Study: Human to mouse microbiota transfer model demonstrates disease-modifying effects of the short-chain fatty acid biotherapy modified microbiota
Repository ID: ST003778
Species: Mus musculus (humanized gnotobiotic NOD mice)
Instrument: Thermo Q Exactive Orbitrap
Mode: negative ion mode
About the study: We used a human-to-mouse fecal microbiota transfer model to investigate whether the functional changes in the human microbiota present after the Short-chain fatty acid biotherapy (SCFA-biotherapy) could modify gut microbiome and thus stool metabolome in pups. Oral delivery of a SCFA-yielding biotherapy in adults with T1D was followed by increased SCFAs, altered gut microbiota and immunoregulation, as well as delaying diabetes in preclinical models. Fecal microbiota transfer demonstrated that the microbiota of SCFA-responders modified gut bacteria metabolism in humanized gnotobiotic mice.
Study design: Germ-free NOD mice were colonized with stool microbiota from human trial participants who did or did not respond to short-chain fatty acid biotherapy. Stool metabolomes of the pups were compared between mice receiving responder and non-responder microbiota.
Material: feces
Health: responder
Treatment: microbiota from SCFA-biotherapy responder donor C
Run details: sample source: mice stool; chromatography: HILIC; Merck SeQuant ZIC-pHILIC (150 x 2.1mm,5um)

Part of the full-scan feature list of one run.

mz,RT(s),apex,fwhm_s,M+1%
263.0656,629,5.6e5,24,-
177.0767,629,3.8e5,46,-
129.0192,629,3.5e5,60,-
156.9429,629,2.9e5,43,-
487.3040,629,2.8e5,16,-
283.0943,630,1.9e6,20,-
181.5718,630,1.7e6,14,-
287.1023,630,8.4e5,16,-
767.1435,630,4.3e5,18,-
224.0546,630,4.2e5,34,-
339.1551,630,3.8e5,28,-
186.0881,630,3.1e5,21,-
438.1963,630,3.0e5,14,-
294.0840,630,3.0e5,22,-
331.0125,631,1.7e6,18,-
396.1884,631,1.7e6,18,-
527.1604,631,5.3e5,17,38
399.0824,631,5.1e5,16,-
478.1124,631,4.8e5,13,-
538.1264,631,3.6e5,13,-
278.1243,631,3.5e5,57,-
292.0824,631,3.4e5,45,-
253.1027,631,3.4e5,11,-
94.9804,631,1.9e6,182,-
231.0873,631,6.7e5,39,-
335.1335,631,6.6e5,15,-
165.0026,631,6.1e5,19,-
87.0085,631,5.0e5,5,-
218.1115,631,4.1e5,24,-
243.0870,631,2.9e5,25,-
282.2517,632,3.3e5,47,-
258.1458,632,3.3e5,15,-
229.1081,633,6.1e5,16,-
180.0442,633,4.7e5,18,-
441.1025,633,4.6e5,12,-
121.0405,633,4.1e5,30,-
274.0466,633,4.0e5,13,-
455.1774,633,3.0e5,5,-
207.9919,633,2.8e5,7,-
362.1159,633,2.6e5,5,-
252.0987,634,2.8e6,16,-
357.1419,634,7.3e5,12,-
192.0875,634,5.7e5,31,-
213.0768,634,4.2e5,33,-
368.1462,634,4.2e5,21,-
403.1228,634,3.8e5,27,-
325.1402,634,3.8e5,5,-
182.0736,634,3.2e5,10,-
216.0595,634,2.6e5,15,-
180.0524,635,2.3e6,15,-
367.1141,635,4.0e5,21,-
355.1505,635,3.5e5,16,-
464.1334,635,3.4e5,15,-
320.0970,635,3.3e5,5,-
386.1323,635,2.8e5,8,-
204.0511,636,2.7e6,16,-
184.0612,636,2.3e6,22,-
162.0770,636,1.6e6,23,-
370.0594,636,8.0e5,18,-
213.0992,636,4.8e5,15,-
161.0334,636,4.0e5,24,-
364.1257,636,3.9e5,27,-
277.2168,636,2.8e5,54,-
297.0358,637,8.7e5,21,-
208.0284,637,5.5e5,15,-
211.0613,637,5.2e5,16,-
246.0614,637,3.2e5,5,-
217.0823,637,3.2e5,34,-
267.0975,637,2.8e5,11,-
162.9598,637,2.8e5,21,-
435.2232,637,2.7e5,5,-
326.1171,638,5.6e5,11,-
181.0868,638,4.8e5,41,-
342.1304,638,3.9e5,26,-
248.0176,638,3.4e5,14,-
278.0771,638,3.3e5,7,-
251.0230,638,2.7e5,4,-
180.9810,639,2.8e6,16,-
149.0452,639,2.1e6,22,-
409.1245,639,1.6e6,15,20
166.0543,639,1.5e6,230,-
206.0827,639,1.1e6,11,-
243.0173,639,8.3e5,47,-
120.0502,639,8.2e5,21,-
206.0138,639,7.4e5,8,-
329.1352,639,5.6e5,52,-
346.1135,639,4.2e5,23,-
262.0362,639,3.6e5,12,-
339.0718,640,1.6e6,17,-
238.0719,640,1.0e6,30,-
121.0580,640,8.6e5,16,-
125.8994,640,7.3e5,26,-
189.0875,640,6.6e5,15,-
239.0228,640,5.7e5,18,-
336.1558,640,4.5e5,8,-
103.0399,640,3.5e5,30,-
162.0488,640,3.5e5,30,-
297.5377,640,3.3e5,9,-
595.1290,641,1.7e6,20,37
537.1234,641,9.8e5,20,-
327.1190,641,8.9e5,11,-
258.0613,641,8.9e5,24,-
209.1028,641,6.4e5,19,-
306.1191,641,5.2e5,7,-
268.5604,641,4.3e5,13,-
278.0903,641,4.0e5,19,-
300.1382,641,3.9e5,26,-
126.0559,641,2.6e5,14,-
167.0017,641,1.7e6,14,-
187.0721,641,1.4e6,36,-
114.0558,641,1.4e6,27,-
237.0981,641,1.2e6,35,-
93.0449,641,8.1e5,25,-
257.1140,641,4.1e5,15,-
270.0450,641,3.9e5,5,-
532.1632,641,3.8e5,4,-
347.1453,641,3.3e5,8,-
199.0723,641,3.1e5,11,-
317.0841,641,2.9e5,25,-
221.0120,642,8.4e5,15,-
229.0824,642,6.6e5,18,-
217.0351,642,5.2e5,22,-
308.0790,642,4.8e5,22,-
164.0020,642,4.3e5,10,-
400.1723,642,3.7e5,24,-
331.1175,643,1.3e6,18,-
194.0566,643,1.1e6,24,-
363.1286,643,8.3e5,15,-
169.0174,643,7.7e5,16,-
136.0400,643,4.4e5,12,-
140.0492,643,3.7e5,24,-
215.0823,644,2.0e6,15,-
151.0397,644,1.8e6,20,-
438.1036,644,1.5e6,15,-
206.1025,644,1.4e6,15,-
389.1556,644,1.3e6,42,-
157.0615,644,1.3e6,23,-
142.5426,644,1.2e6,15,-
260.1135,644,9.0e5,50,-
225.0766,644,7.6e5,17,-
142.0507,644,7.4e5,36,-
124.0162,644,6.9e5,8,-
298.1046,644,6.8e5,8,-
134.0607,644,6.4e5,13,-
140.0432,644,5.1e5,17,-
231.0402,644,4.9e5,16,-
140.9779,644,4.3e5,26,-
206.0723,645,2.1e6,4,-
297.0611,645,2.0e6,17,-
224.0925,645,1.4e6,10,-
180.0662,645,7.0e5,15,-
227.0579,645,6.7e5,4,-
226.9808,645,5.1e5,4,-
315.0867,645,4.4e5,5,-
162.0636,645,3.9e5,7,-
303.0717,646,1.9e6,17,-
435.0802,646,1.7e6,9,-
169.0503,646,1.4e6,13,-
244.0189,646,1.1e6,16,-
432.0596,646,9.3e5,13,-
384.0925,646,7.7e5,10,-
463.0872,646,6.8e5,21,-
252.0867,646,5.9e5,8,-
155.0096,646,5.5e5,9,-
121.0292,646,5.0e5,25,-
283.0675,646,5.0e5,20,-
453.1503,646,3.6e5,15,-
160.0399,647,2.6e6,15,-
188.0351,647,1.8e6,15,-
123.9019,647,1.1e6,290,-
171.1023,647,8.1e5,64,-
188.1004,647,5.2e5,35,-
328.1513,647,5.1e5,46,-
118.0293,647,4.5e5,11,-
167.0348,647,2.8e5,8,-
119.0497,647,2.7e5,7,-
274.0929,648,2.2e6,96,-
94.9804,648,2.2e6,75,-
147.0318,648,1.4e6,15,-
398.0545,648,1.3e6,10,-
153.0289,648,8.9e5,15,-
476.1193,648,8.8e5,15,-
170.0454,648,5.7e5,21,-
368.0982,648,5.6e5,15,-
232.0722,648,5.4e5,10,-
144.0451,648,5.3e5,16,-
428.1183,648,5.0e5,17,-
241.1194,648,4.7e5,7,-
273.1335,648,4.6e5,22,-
269.0420,649,2.5e6,18,19
187.0609,649,2.5e6,33,-
268.0199,649,1.4e6,18,-
434.0753,649,9.4e5,9,-
318.0826,649,8.0e5,11,-
397.1609,649,7.9e5,31,-
145.0503,649,7.8e5,23,-
322.0927,649,7.5e5,14,-
279.1082,649,7.3e5,20,-
197.0563,649,6.2e5,44,-
94.0296,649,6.1e5,16,-
